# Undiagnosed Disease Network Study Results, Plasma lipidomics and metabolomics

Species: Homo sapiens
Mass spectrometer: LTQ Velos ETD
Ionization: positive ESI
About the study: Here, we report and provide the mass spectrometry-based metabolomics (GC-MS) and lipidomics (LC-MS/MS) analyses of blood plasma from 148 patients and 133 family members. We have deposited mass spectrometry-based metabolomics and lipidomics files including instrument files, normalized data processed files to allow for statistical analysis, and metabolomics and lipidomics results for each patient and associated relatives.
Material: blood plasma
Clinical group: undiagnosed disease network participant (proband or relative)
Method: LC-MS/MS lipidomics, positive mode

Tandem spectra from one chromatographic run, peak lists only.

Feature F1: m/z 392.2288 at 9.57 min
mz,intensity
99.060,19
113.041,18
149.123,22
157.124,19
280.163,17
332.171,61
357.288,29
360.375,16
374.257,73
375.249,100

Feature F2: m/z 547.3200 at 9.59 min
mz,intensity
309.273,11
417.141,33
459.173,13
485.313,10
487.201,32
489.315,22
511.421,11
528.719,23
529.434,100
530.328,51

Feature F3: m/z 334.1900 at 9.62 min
mz,intensity
99.015,15
101.066,38
113.118,30
115.044,32
157.038,26
167.101,16
169.148,25
171.167,16
316.343,63
317.171,100

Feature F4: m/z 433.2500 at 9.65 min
mz,intensity
321.021,7
345.173,8
373.216,15
375.285,10
387.367,6
389.238,5
397.258,10
398.296,9
415.232,100
416.248,74

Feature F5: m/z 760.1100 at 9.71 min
mz,intensity
419.878,13
478.937,45
509.215,9
527.242,7
639.194,8
640.131,100
642.143,87
699.253,7
700.166,20
701.205,56

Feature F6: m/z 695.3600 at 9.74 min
mz,intensity
453.330,17
465.373,18
565.414,48
607.497,22
621.241,17
635.278,61
637.427,32
659.434,100
677.484,71
678.540,18

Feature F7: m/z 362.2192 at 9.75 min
mz,intensity
97.102,12
99.060,14
101.124,9
113.056,19
115.034,9
157.084,11
302.293,7
327.107,9
344.296,29
345.177,100

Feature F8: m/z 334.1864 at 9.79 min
mz,intensity
97.125,30
99.127,23
101.048,27
109.135,28
115.091,25
149.124,31
169.143,27
171.157,26
316.232,77
317.120,100

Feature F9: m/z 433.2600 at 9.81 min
mz,intensity
283.256,47
345.254,14
373.220,28
375.291,12
389.369,11
397.268,12
398.258,13
405.403,9
415.249,100
416.316,82

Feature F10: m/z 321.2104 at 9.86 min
mz,intensity
151.159,5
233.170,12
261.136,20
263.237,13
275.203,13
277.213,6
279.227,12
285.229,13
303.198,100
304.152,13

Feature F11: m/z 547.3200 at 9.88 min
mz,intensity
417.192,20
459.328,14
485.417,8
487.380,23
489.339,16
501.367,8
503.252,12
512.326,11
529.310,100
530.324,45

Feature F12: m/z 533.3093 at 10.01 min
mz,intensity
403.267,16
445.357,14
471.269,9
473.375,30
475.231,16
497.380,15
498.305,8
515.327,100
516.258,27
524.911,39

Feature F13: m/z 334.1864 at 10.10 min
mz,intensity
97.024,27
101.036,35
111.060,19
115.130,18
148.998,19
167.081,20
169.171,18
171.136,30
316.122,64
317.147,100

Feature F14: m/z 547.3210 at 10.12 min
mz,intensity
417.290,35
459.290,25
473.306,9
487.421,35
489.315,17
501.291,8
512.358,16
528.556,16
529.407,100
530.383,58

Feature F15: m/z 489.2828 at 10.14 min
mz,intensity
377.252,8
401.234,15
429.156,17
431.320,18
445.287,11
453.361,10
454.354,7
471.275,100
472.333,47
480.902,49

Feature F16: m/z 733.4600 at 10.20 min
mz,intensity
489.325,15
545.271,20
603.342,66
645.490,16
673.327,63
675.478,29
698.459,21
715.352,80
716.455,100
724.580,17

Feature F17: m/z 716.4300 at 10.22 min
mz,intensity
207.072,49
410.136,87
548.292,55
604.335,21
656.393,15
660.351,48
681.458,24
698.504,36
699.454,100
716.429,44

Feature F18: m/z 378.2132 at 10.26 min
mz,intensity
97.038,45
99.062,81
111.149,22
113.151,25
115.065,50
123.152,32
157.099,48
318.237,23
360.293,100
361.184,81

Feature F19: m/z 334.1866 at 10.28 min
mz,intensity
97.082,30
113.077,20
115.127,20
157.113,21
169.126,23
171.116,19
274.263,19
299.181,22
316.259,72
317.125,100

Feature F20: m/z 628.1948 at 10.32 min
mz,intensity
223.156,18
311.306,10
355.277,10
371.174,45
444.981,15
498.467,9
593.313,36
609.465,10
610.383,31
611.458,100

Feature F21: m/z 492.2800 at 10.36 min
mz,intensity
113.116,15
123.028,15
157.151,12
362.227,37
415.247,10
432.260,32
457.325,22
473.484,33
474.334,100
475.238,58

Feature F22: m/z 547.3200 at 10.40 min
mz,intensity
417.177,21
459.327,14
485.239,13
487.140,36
489.243,23
503.259,14
512.266,11
528.745,27
529.437,100
530.326,63

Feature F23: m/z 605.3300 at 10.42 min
mz,intensity
289.092,19
475.317,48
517.436,12
531.392,12
545.327,37
547.367,22
570.358,25
586.624,36
587.450,100
588.343,40

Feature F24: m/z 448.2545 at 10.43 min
mz,intensity
97.048,16
99.102,17
126.036,15
141.057,21
169.082,20
294.301,19
318.219,28
413.283,34
430.344,38
431.279,100

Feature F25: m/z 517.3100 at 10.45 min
mz,intensity
385.238,15
387.256,25
429.348,18
443.324,13
457.184,31
459.290,27
481.325,19
482.340,14
499.391,100
500.400,36

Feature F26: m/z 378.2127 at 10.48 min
mz,intensity
97.113,36
99.118,40
101.117,21
115.089,30
141.108,31
157.071,45
248.066,29
318.218,19
360.264,100
361.127,51

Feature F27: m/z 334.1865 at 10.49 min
mz,intensity
97.134,29
99.062,23
101.044,33
109.148,22
113.060,35
169.031,20
170.992,28
274.150,24
316.202,74
317.201,100

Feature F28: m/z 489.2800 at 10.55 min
mz,intensity
162.110,30
205.105,100
206.110,81
207.114,25
222.133,44
223.138,66
224.143,28
427.362,46
428.366,95
429.370,38

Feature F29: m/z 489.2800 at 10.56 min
mz,intensity
223.127,15
401.127,38
428.336,24
429.293,35
456.363,42
457.430,37
470.682,39
471.383,100
472.206,42
480.855,68

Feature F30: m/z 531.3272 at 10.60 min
mz,intensity
401.199,31
443.257,15
471.289,23
473.141,30
485.375,17
487.443,14
495.406,16
496.417,22
513.338,100
514.368,51
